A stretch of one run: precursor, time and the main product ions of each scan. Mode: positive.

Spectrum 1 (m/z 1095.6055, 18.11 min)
107.967  2 / 277.921  3 / 362.899  2 / 597.431  4 / 599.449  2 / 817.380  12 /
818.382  5 / 843.393  5 / 844.405  2 / 1095.603  100

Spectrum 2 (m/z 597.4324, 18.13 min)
107.967  1 / 437.396  1 / 595.420  1 / 597.431  100

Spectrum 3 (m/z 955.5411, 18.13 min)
335.256  35 / 336.260  11 / 555.186  100 / 556.188  46 / 572.188  37 / 573.192  21 /
627.206  66 / 628.208  33 / 645.217  39 / 646.219  19

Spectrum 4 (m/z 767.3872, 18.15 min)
577.517  22 / 578.520  11 / 597.431  100 / 598.435  42 / 599.444  14

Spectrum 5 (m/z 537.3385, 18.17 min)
92.046  1 / 299.061  1 / 535.321  1 / 537.337  100

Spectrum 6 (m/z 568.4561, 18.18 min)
123.117  25 / 311.293  9 / 368.351  100 / 369.354  26 / 566.336  5 / 568.455  33

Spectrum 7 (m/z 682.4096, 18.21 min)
515.317  13 / 597.431  100 / 598.435  38 / 599.444  11

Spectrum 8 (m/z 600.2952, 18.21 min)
515.317  100 / 516.320  31 / 598.435  50

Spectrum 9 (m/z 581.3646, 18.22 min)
95.086  2 / 97.101  2 / 107.967  4 / 109.101  3 / 327.194  4 / 515.317  57 /
581.363  100

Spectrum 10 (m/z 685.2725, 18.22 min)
515.317  100 / 516.320  32 / 598.435  14 / 599.445  22 / 600.448  9

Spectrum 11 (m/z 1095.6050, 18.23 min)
515.317  18 / 516.320  12 / 517.323  5 / 597.433  3 / 599.447  3 / 817.377  14 /
818.383  6 / 843.392  5 / 1011.611  3 / 1095.603  100

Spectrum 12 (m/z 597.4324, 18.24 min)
92.039  1 / 507.397  1 / 595.420  1 / 597.431  100

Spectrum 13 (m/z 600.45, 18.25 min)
515.317  100 / 516.321  30 / 517.324  5 / 598.435  35 / 600.449  47

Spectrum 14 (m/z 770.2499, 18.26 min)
107.967  5 / 195.002  81 / 515.317  100 / 516.320  32 / 577.516  11 / 598.434  13 /
599.438  21 / 600.448  8

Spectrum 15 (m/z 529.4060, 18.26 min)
59.061  2 / 101.071  2 / 107.967  41 / 192.944  12 / 277.921  3 / 512.438  3 /
527.393  2 / 529.406  100

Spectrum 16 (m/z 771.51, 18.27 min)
195.002  100 / 515.317  51 / 516.320  19 / 517.322  5 / 577.517  9 / 599.433  7 /
600.442  5

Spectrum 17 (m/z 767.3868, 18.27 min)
107.967  4 / 515.317  20 / 577.517  26 / 578.521  11 / 597.431  100 / 598.435  43 /
599.445  15

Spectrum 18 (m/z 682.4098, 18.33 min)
107.967  5 / 597.431  100 / 598.435  38 / 599.445  19

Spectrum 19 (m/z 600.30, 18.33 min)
107.967  12 / 260.931  5 / 277.921  4 / 515.317  73 / 516.320  18 / 598.435  100

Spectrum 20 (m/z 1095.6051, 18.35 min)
107.967  4 / 277.921  3 / 362.898  2 / 817.379  15 / 818.383  5 / 843.391  5 /
844.400  2 / 959.564  2 / 1011.611  2 / 1095.602  100

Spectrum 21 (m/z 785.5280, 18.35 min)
107.967  17 / 124.087  5 / 192.944  7 / 195.002  100 / 196.006  4 / 277.921  12 /
362.898  6 / 591.533  7

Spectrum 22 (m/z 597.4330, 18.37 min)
107.967  2 / 173.078  2 / 437.395  1 / 595.420  2 / 597.431  100

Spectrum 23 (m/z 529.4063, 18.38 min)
59.061  1 / 107.967  30 / 192.944  10 / 270.314  2 / 277.920  3 / 512.440  2 /
529.406  100

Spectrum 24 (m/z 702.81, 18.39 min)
107.967  100 / 192.944  40 / 223.063  8 / 277.921  67 / 299.061  8 / 355.069  21 /
356.068  8 / 359.027  13 / 362.898  27 / 563.503  7

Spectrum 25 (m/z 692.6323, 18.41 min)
165.090  18 / 205.122  4 / 217.121  8 / 270.314  100 / 271.318  19

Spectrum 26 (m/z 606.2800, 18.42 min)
459.216  5 / 460.223  4 / 519.236  6 / 547.268  100 / 548.272  16 / 575.265  8 /
606.281  22

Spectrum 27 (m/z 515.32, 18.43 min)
107.967  25 / 175.954  4 / 192.944  6 / 226.950  3 / 260.931  5 / 277.921  4 /
473.262  2 / 513.298  2 / 513.359  4 / 515.316  100

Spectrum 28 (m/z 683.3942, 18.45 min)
107.967  13 / 115.086  9 / 173.078  9 / 495.293  7 / 515.317  11 / 597.431  44 /
598.434  21 / 599.446  100 / 600.450  10 / 683.395  41

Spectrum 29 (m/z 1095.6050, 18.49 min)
107.967  4 / 277.922  4 / 362.900  4 / 447.878  1 / 629.270  2 / 817.378  16 /
818.387  5 / 843.397  5 / 959.561  2 / 1095.602  100

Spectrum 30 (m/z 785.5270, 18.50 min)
107.967  23 / 124.087  4 / 192.944  9 / 195.002  100 / 277.921  14 / 362.897  7 /
591.532  8

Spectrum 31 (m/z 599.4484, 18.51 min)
107.967  5 / 109.101  2 / 173.078  2 / 192.943  1 / 260.931  2 / 277.922  1 /
515.317  11 / 516.323  2 / 597.431  16 / 599.446  100

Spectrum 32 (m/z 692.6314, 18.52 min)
165.090  20 / 205.122  4 / 217.121  7 / 270.314  100 / 271.317  19

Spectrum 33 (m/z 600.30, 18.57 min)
515.317  100 / 516.320  31

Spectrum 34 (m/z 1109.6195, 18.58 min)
107.967  13 / 192.943  6 / 277.921  17 / 362.898  19 / 515.317  75 / 516.320  22 /
629.271  7 / 831.395  16 / 855.464  6 / 1109.618  100

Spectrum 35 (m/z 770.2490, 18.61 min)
195.002  18 / 515.317  100 / 516.320  33

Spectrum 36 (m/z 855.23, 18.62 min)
515.317  100 / 516.320  36 / 517.322  4

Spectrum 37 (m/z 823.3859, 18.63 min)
216.083  16 / 217.104  100 / 218.107  8 / 515.317  20

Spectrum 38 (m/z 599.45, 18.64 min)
515.317  100 / 516.320  19 / 599.446  17

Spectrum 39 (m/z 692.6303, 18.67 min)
117.054  7 / 165.090  19 / 205.121  5 / 217.121  8 / 270.314  100 / 271.318  18

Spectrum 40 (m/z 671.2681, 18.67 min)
293.127  17 / 311.138  31 / 354.842  16 / 515.317  13 / 516.321  36 / 517.323  18 /
629.271  100 / 630.274  50 / 631.272  13 / 669.323  19

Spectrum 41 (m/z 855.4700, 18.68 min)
515.317  100 / 516.320  35 / 517.322  6 / 855.465  12

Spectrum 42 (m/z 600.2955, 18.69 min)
515.317  100 / 516.320  32

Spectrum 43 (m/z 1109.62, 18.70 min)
107.967  9 / 192.944  5 / 277.921  14 / 362.898  13 / 515.317  66 / 516.320  18 /
831.395  15 / 832.400  5 / 857.411  6 / 1109.619  100

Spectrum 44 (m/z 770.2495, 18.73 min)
195.002  38 / 491.259  4 / 515.317  100 / 516.320  34 / 577.515  5 / 599.436  5

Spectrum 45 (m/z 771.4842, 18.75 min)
107.967  6 / 195.002  97 / 491.258  4 / 515.317  100 / 516.320  33 / 517.323  11 /
577.516  9 / 578.518  4 / 769.476  10 / 771.483  69

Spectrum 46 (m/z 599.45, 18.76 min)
107.967  6 / 515.317  100 / 516.320  21 / 597.432  10 / 599.446  66

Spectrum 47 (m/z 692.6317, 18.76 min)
165.090  20 / 205.121  4 / 217.122  8 / 270.314  100 / 271.318  20 / 423.325  4

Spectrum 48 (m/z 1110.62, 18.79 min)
107.967  8 / 277.921  9 / 362.898  10 / 515.317  25 / 516.320  8 / 831.395  21 /
832.398  11 / 857.416  8 / 858.413  5 / 1110.622  100

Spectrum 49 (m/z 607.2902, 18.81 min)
547.268  12 / 548.273  4 / 575.263  1 / 607.289  100

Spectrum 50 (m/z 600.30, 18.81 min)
107.967  15 / 260.930  4 / 277.920  4 / 515.317  100 / 516.320  31 / 598.436  11

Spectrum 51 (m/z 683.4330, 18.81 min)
107.967  5 / 115.087  4 / 173.078  3 / 515.317  44 / 597.430  7 / 598.438  3 /
599.446  21 / 600.449  2 / 615.438  2 / 683.431  100

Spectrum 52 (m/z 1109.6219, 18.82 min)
107.967  5 / 277.921  5 / 362.898  5 / 515.317  12 / 516.320  3 / 771.495  2 /
831.396  13 / 832.398  5 / 857.409  5 / 1109.619  100

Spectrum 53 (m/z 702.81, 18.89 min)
75.044  18 / 95.086  4 / 107.967  100 / 192.944  43 / 226.950  10 / 243.940  8 /
277.921  68 / 355.069  4 / 362.897  27 / 563.500  4

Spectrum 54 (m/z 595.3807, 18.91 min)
81.070  1 / 83.085  1 / 95.085  1 / 97.102  1 / 107.967  2 / 173.078  1 /
377.373  1 / 425.211  2 / 593.399  1 / 595.377  100

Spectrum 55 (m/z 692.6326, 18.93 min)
107.967  4 / 165.090  19 / 205.121  4 / 217.122  9 / 270.314  100 / 271.318  18 /
423.324  4 / 541.332  7

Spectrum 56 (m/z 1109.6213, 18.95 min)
107.967  3 / 277.921  3 / 362.897  4 / 515.314  3 / 769.460  3 / 831.395  16 /
832.398  6 / 857.408  6 / 858.415  2 / 1109.619  100

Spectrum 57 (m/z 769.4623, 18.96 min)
107.967  39 / 187.057  100 / 195.002  88 / 277.920  27 / 515.318  50 / 599.444  43 /
600.449  19 / 605.394  70 / 606.398  35 / 769.463  71

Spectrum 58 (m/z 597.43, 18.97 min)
107.967  8 / 173.078  8 / 595.378  100 / 597.438  75

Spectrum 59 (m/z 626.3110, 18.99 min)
541.332  100 / 542.336  34 / 626.304  4

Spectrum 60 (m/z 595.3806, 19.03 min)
57.070  1 / 71.086  1 / 85.101  1 / 107.966  1 / 109.101  1 / 173.078  2 /
467.203  2 / 468.206  1 / 593.389  1 / 595.378  100

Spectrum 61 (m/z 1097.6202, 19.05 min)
107.967  2 / 467.202  2 / 541.333  4 / 817.376  4 / 818.384  2 / 819.395  10 /
820.397  3 / 843.392  4 / 1095.603  12 / 1097.618  100

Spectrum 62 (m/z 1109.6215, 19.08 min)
107.967  2 / 277.921  3 / 362.898  3 / 541.333  6 / 542.335  2 / 831.394  15 /
832.398  5 / 857.409  5 / 858.417  2 / 1109.619  100

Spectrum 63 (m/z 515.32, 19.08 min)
107.967  31 / 158.964  3 / 175.954  5 / 192.944  8 / 226.951  5 / 260.931  5 /
277.921  4 / 513.350  8 / 513.410  21 / 515.316  100

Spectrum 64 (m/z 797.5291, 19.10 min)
73.029  6 / 195.002  100 / 541.332  84 / 542.336  36 / 543.339  7 / 603.530  9 /
625.517  4

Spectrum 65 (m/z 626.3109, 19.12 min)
541.333  100 / 542.336  33

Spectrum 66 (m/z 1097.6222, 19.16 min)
467.205  2 / 541.335  1 / 817.379  3 / 819.394  10 / 820.399  3 / 843.393  5 /
845.411  1 / 935.572  1 / 1095.603  8 / 1097.619  100

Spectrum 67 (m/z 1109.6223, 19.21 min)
107.967  3 / 277.921  3 / 362.897  3 / 467.203  2 / 771.500  2 / 831.395  15 /
832.396  6 / 857.408  6 / 858.414  2 / 1109.619  100

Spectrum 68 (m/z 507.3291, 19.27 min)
89.058  9 / 96.993  4 / 107.965  6 / 311.088  7 / 355.078  21 / 467.203  100 /
468.206  14 / 507.328  53

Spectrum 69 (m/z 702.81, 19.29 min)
91.058  24 / 107.967  100 / 192.944  39 / 223.063  30 / 277.921  68 / 299.060  34 /
355.068  84 / 356.068  32 / 359.027  49 / 362.897  24

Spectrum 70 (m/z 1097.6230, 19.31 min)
467.203  3 / 817.382  2 / 819.395  11 / 820.401  4 / 843.392  4 / 844.399  2 /
935.574  2 / 936.572  1 / 1095.601  5 / 1097.619  100

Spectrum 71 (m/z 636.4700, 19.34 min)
107.967  8 / 226.950  8 / 243.941  6 / 355.079  9 / 467.203  100 / 468.207  23 /
560.452  21 / 561.455  7 / 586.431  27 / 587.434  13

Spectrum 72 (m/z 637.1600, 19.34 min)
107.967  6 / 355.078  10 / 467.203  100 / 468.207  27 / 558.436  5 / 560.450  17 /
561.455  8 / 586.431  24 / 587.434  11 / 635.128  4

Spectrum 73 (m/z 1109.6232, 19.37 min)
107.967  2 / 277.921  3 / 362.898  3 / 467.203  7 / 771.500  2 / 831.395  14 /
832.394  5 / 857.411  7 / 858.422  2 / 1109.618  100

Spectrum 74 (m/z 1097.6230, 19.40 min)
467.204  3 / 773.516  2 / 817.375  2 / 819.395  11 / 820.399  4 / 843.397  4 /
844.398  2 / 935.570  1 / 1095.601  3 / 1097.618  100

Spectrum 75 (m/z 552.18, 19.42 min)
107.967  7 / 119.085  6 / 205.158  13 / 355.077  14 / 459.360  18 / 460.364  7 /
467.203  100 / 468.206  30 / 485.111  14 / 550.626  29

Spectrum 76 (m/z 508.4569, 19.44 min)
57.071  4 / 71.086  4 / 89.060  11 / 96.995  4 / 198.964  4 / 311.088  8 /
355.078  23 / 467.203  100 / 468.206  26 / 469.203  8

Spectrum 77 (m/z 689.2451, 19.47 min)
467.203  50 / 543.184  48 / 544.188  29 / 571.218  27 / 615.208  15 / 630.229  100 /
631.232  67 / 632.232  16 / 657.217  23 / 689.243  37

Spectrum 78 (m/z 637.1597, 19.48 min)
107.967  4 / 355.078  12 / 467.203  100 / 468.206  25 / 485.111  4

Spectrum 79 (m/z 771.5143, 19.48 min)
57.071  5 / 71.086  4 / 85.102  4 / 89.060  13 / 107.967  6 / 195.002  100 /
226.951  8 / 467.204  21 / 577.517  10 / 578.518  5

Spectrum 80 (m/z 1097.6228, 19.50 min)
467.204  3 / 773.518  1 / 817.384  2 / 819.394  12 / 820.398  4 / 843.393  4 /
844.394  2 / 935.567  2 / 1095.595  2 / 1097.618  100

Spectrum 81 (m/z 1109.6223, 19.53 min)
92.039  1 / 107.967  1 / 277.922  1 / 467.203  11 / 468.203  2 / 831.394  15 /
832.401  5 / 857.411  5 / 858.418  1 / 1109.619  100

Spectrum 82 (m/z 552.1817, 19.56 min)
107.967  5 / 205.158  6 / 355.077  15 / 459.360  8 / 467.203  100 / 468.206  29 /
469.202  5 / 550.626  25

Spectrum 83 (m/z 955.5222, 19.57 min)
107.967  5 / 277.921  5 / 335.255  3 / 362.898  4 / 467.203  17 / 468.205  4 /
657.343  14 / 658.344  4 / 953.572  4 / 955.517  100

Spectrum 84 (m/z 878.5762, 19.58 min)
217.104  49 / 415.173  100 / 416.177  20 / 467.204  25 / 471.236  57 / 472.238  19 /
527.298  74 / 528.302  21 / 563.225  33 / 793.491  26

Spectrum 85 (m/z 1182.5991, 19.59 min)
467.203  14 / 819.394  5 / 1097.618  100 / 1098.621  64 / 1099.623  6

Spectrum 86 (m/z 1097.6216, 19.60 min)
467.203  3 / 773.510  1 / 817.379  1 / 819.395  12 / 820.398  4 / 843.394  4 /
844.395  2 / 935.567  2 / 1095.609  2 / 1097.619  100

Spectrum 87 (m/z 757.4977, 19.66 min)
195.002  100 / 467.203  11 / 563.501  11 / 564.503  4 / 755.595  6

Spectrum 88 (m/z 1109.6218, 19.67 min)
107.967  1 / 226.950  1 / 467.203  16 / 468.207  3 / 771.500  2 / 831.393  13 /
832.403  5 / 857.403  4 / 858.420  1 / 1109.618  100

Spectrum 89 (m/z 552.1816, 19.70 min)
107.967  4 / 205.158  4 / 355.076  16 / 459.361  6 / 467.203  100 / 468.206  30 /
469.205  6 / 550.626  26

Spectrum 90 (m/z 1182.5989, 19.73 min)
467.203  13 / 819.391  6 / 1097.619  100 / 1098.621  66 / 1099.620  6

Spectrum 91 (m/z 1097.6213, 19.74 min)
467.204  2 / 773.513  1 / 817.377  1 / 819.394  12 / 820.397  4 / 843.396  4 /
844.400  2 / 935.560  2 / 1095.603  1 / 1097.619  100

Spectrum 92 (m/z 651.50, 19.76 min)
107.967  29 / 226.951  44 / 243.941  32 / 260.932  10 / 327.195  100 / 328.198  16 /
397.273  78 / 398.277  19 / 649.443  25 / 651.500  48

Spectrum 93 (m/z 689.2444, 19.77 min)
467.203  100 / 468.207  25 / 543.185  36 / 544.187  23 / 571.216  23 / 630.229  79 /
631.232  52 / 657.216  30 / 658.215  14 / 689.242  52

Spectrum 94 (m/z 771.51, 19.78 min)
107.967  4 / 187.057  6 / 195.002  100 / 226.950  8 / 243.940  5 / 467.202  31 /
577.517  12 / 769.465  5

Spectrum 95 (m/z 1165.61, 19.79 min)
467.203  24 / 468.208  6 / 623.172  4 / 819.390  11 / 843.391  4 / 1097.619  100 /
1098.621  68 / 1099.616  7

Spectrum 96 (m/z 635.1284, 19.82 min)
107.967  9 / 158.963  7 / 226.951  28 / 243.941  10 / 260.930  4 / 355.077  6 /
467.203  53 / 468.207  4 / 633.421  6 / 635.127  100

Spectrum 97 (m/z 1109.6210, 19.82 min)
467.202  16 / 468.207  3 / 667.402  1 / 819.506  1 / 831.397  16 / 832.404  3 /
857.414  5 / 858.417  3 / 1107.600  3 / 1109.618  100

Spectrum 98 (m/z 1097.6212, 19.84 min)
467.205  2 / 773.515  1 / 817.377  1 / 819.395  12 / 820.397  4 / 843.394  4 /
844.397  2 / 935.569  2 / 1095.602  1 / 1097.619  100

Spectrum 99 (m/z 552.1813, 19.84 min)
107.967  5 / 355.074  17 / 467.203  100 / 468.206  30 / 469.204  5 / 550.626  30

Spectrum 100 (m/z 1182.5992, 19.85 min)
467.204  13 / 819.391  4 / 1097.619  100 / 1098.622  61 / 1099.616  5

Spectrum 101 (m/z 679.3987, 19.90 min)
227.127  2 / 245.136  2 / 313.273  6 / 425.177  3 / 467.204  4 / 483.366  2 /
495.292  12 / 496.296  3 / 551.324  2 / 679.402  100

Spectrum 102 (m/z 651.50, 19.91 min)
107.967  23 / 226.950  48 / 243.941  27 / 299.257  15 / 327.195  100 / 328.198  19 /
397.273  85 / 398.276  17 / 455.371  21 / 651.500  47

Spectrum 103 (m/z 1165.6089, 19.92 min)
467.203  20 / 468.206  6 / 623.177  6 / 819.394  9 / 843.395  5 / 1097.619  100 /
1098.622  68 / 1099.621  5

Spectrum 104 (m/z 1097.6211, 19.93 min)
467.203  2 / 773.517  2 / 817.384  1 / 819.395  12 / 820.396  5 / 843.393  4 /
844.401  1 / 935.565  2 / 1095.601  1 / 1097.618  100

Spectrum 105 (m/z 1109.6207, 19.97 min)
243.941  3 / 467.203  24 / 468.209  5 / 667.403  4 / 820.526  2 / 831.392  13 /
832.396  4 / 857.418  6 / 1107.597  9 / 1109.618  100

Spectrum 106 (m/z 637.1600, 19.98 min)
226.951  8 / 355.078  10 / 467.203  100 / 468.206  27 / 635.127  29

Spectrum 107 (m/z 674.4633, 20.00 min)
241.142  16 / 267.121  81 / 323.184  100 / 324.188  19 / 415.173  50 / 416.177  13 /
433.184  37 / 471.236  35 / 477.356  30 / 527.299  38

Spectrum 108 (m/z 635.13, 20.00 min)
90.977  3 / 107.967  5 / 158.963  6 / 226.950  19 / 243.940  6 / 355.077  3 /
467.203  31 / 468.206  3 / 633.408  3 / 635.127  100

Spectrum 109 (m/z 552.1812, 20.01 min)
107.967  5 / 223.063  4 / 355.074  19 / 467.203  100 / 468.206  31 / 469.205  6 /
550.626  26

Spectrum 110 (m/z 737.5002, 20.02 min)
107.967  6 / 158.964  3 / 217.104  3 / 226.950  13 / 243.941  12 / 467.203  47 /
563.501  9 / 564.502  6 / 735.540  5 / 737.498  100

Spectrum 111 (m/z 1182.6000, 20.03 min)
467.203  14 / 819.393  4 / 1097.618  100 / 1098.622  61 / 1099.621  7

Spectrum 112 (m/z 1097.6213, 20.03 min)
467.202  2 / 773.509  1 / 817.382  1 / 819.393  12 / 820.396  4 / 843.393  4 /
844.389  1 / 935.568  1 / 936.565  1 / 1097.618  100

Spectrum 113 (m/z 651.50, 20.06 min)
107.967  11 / 226.950  33 / 243.941  17 / 327.195  57 / 328.199  12 / 397.273  51 /
398.276  14 / 467.203  9 / 649.446  100 / 651.500  27

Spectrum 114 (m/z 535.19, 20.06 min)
73.029  4 / 89.060  4 / 107.967  5 / 299.060  5 / 355.078  13 / 467.203  100 /
468.206  24

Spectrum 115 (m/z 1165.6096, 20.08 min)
467.203  26 / 468.207  5 / 583.182  4 / 623.176  5 / 819.393  9 / 843.393  4 /
1097.618  100 / 1098.622  64 / 1099.633  6

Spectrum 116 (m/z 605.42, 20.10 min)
467.203  13 / 468.207  8 / 469.205  3 / 547.268  65 / 605.421  100

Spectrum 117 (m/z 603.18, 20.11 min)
71.086  5 / 89.060  13 / 133.086  9 / 355.078  12 / 467.203  100 / 468.206  24 /
601.459  8

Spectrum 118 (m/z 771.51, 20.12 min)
195.002  100 / 226.951  11 / 467.203  37 / 577.516  9 / 578.522  5

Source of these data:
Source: Nostoc punctiforme
MS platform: Q Exactive
Preparation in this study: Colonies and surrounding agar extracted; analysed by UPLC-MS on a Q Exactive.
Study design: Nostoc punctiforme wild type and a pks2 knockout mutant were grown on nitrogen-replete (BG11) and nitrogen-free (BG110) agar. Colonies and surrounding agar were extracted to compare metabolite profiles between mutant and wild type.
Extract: colony and surrounding agar
Strain: ATCC 29133 (PCC 73102)
Genotype: wild type
Project: Nostoc punctiforme ATCC 29133
Repository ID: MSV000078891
